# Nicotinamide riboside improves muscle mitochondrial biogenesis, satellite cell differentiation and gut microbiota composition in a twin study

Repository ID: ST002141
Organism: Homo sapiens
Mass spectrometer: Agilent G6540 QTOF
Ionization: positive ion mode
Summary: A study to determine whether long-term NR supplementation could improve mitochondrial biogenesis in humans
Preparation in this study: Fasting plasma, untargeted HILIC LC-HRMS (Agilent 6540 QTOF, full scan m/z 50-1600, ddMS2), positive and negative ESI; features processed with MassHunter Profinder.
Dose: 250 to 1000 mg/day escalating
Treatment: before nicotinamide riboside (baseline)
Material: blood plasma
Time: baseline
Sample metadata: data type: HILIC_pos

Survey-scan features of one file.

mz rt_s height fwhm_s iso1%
497.425 385 5.8e2 20 -
336.086 385 2.3e3 4 -
1061.015 385 1.9e3 12 -
318.076 385 1.6e3 2 -
300.065 385 1.2e3 2 -
479.068 385 1.1e3 3 -
237.090 385 8.0e2 4 -
120.065 385 7.3e2 17 -
1422.990 385 6.6e2 7 -
87.055 385 5.8e2 3 -
478.062 385 5.7e2 2 -
1036.028 386 2.6e3 7 -
371.074 386 9.3e2 2 -
639.103 386 4.4e2 6 -
345.022 386 2.9e3 8 -
1383.032 386 2.7e3 6 118
1436.952 386 2.5e3 6 121
132.065 386 2.4e3 4 -
344.013 386 1.5e3 7 -
247.093 386 1.3e3 2 -
1382.033 386 1.2e3 6 -
196.061 386 1.1e3 3 -
150.076 386 9.5e2 4 -
303.027 386 8.2e2 9 -
1381.031 386 6.7e2 6 -
1222.017 386 5.7e2 5 -
675.671 386 5.5e2 7 -
876.013 386 5.5e2 9 74
1064.985 386 5.2e2 6 96
1238.996 386 4.8e2 4 -
1049.015 386 4.7e2 6 -
311.313 386 4.4e2 13 -
358.091 386 4.3e2 6 -
864.022 386 4.2e2 4 94
1133.956 386 4.2e2 7 -
1089.955 386 4.2e2 5 -
1091.946 387 1.3e3 7 97
1435.951 387 1.2e3 6 -
1035.023 387 1.1e3 7 -
1408.024 387 5.3e2 10 106
1248.990 387 5.2e2 7 81
1420.981 387 4.8e2 7 132
1409.995 387 4.8e2 4 94
628.501 387 4.7e2 7 -
1237.488 387 4.7e2 5 156
86.059 387 4.4e2 4 -
114.055 388 1.2e3 6 -
235.093 388 9.2e2 5 -
166.054 388 9.2e2 6 -
1434.958 388 8.0e2 6 -
162.113 388 7.9e2 5 -
1090.950 388 7.4e2 7 -
142.097 388 5.9e2 12 -
786.953 388 5.8e2 7 -
689.016 388 5.6e2 6 -
72.081 388 4.3e2 3 -
690.022 388 1.8e3 6 -
302.019 388 1.1e3 7 -
716.009 388 1.0e3 13 -
1404.012 388 6.7e2 8 -
1440.964 388 5.0e2 6 -
1048.015 388 4.9e2 4 -
1222.519 388 4.5e2 5 -
311.124 389 1.8e3 2 -
1405.014 389 1.1e3 9 113
161.068 389 5.2e2 4 -
1060.511 389 4.1e2 7 -
158.154 390 8.0e2 10 -
381.987 390 7.9e2 3 -
232.015 390 7.7e2 7 -
1062.016 390 6.7e2 13 70
746.944 390 5.1e2 7 -
715.007 390 3.2e3 15 -
367.991 390 1.5e3 9 -
1059.006 390 1.3e3 13 -
712.997 390 1.0e3 4 -
244.191 390 8.2e2 12 -
703.517 390 6.7e2 6 50
1075.983 390 5.1e2 9 78
729.969 390 5.0e2 5 -
273.042 390 4.7e2 3 -
730.978 390 4.6e2 7 -
789.991 390 4.1e2 5 -
1060.010 391 2.3e3 12 -
487.942 391 1.1e3 5 -
336.315 391 8.2e2 10 -
229.119 391 7.5e2 5 -
1058.010 391 7.0e2 12 -
565.567 391 5.6e2 36 -
266.223 391 4.8e2 10 -
282.279 391 4.8e2 9 -
331.053 391 4.5e2 10 -
389.974 391 4.4e2 3 -
497.422 391 4.8e2 9 -
913.971 391 4.6e2 6 -
1113.934 391 4.0e2 12 -
157.061 392 1.3e3 17 -
483.409 392 5.8e2 18 -
860.044 392 5.7e2 3 -
892.989 392 5.5e2 5 -
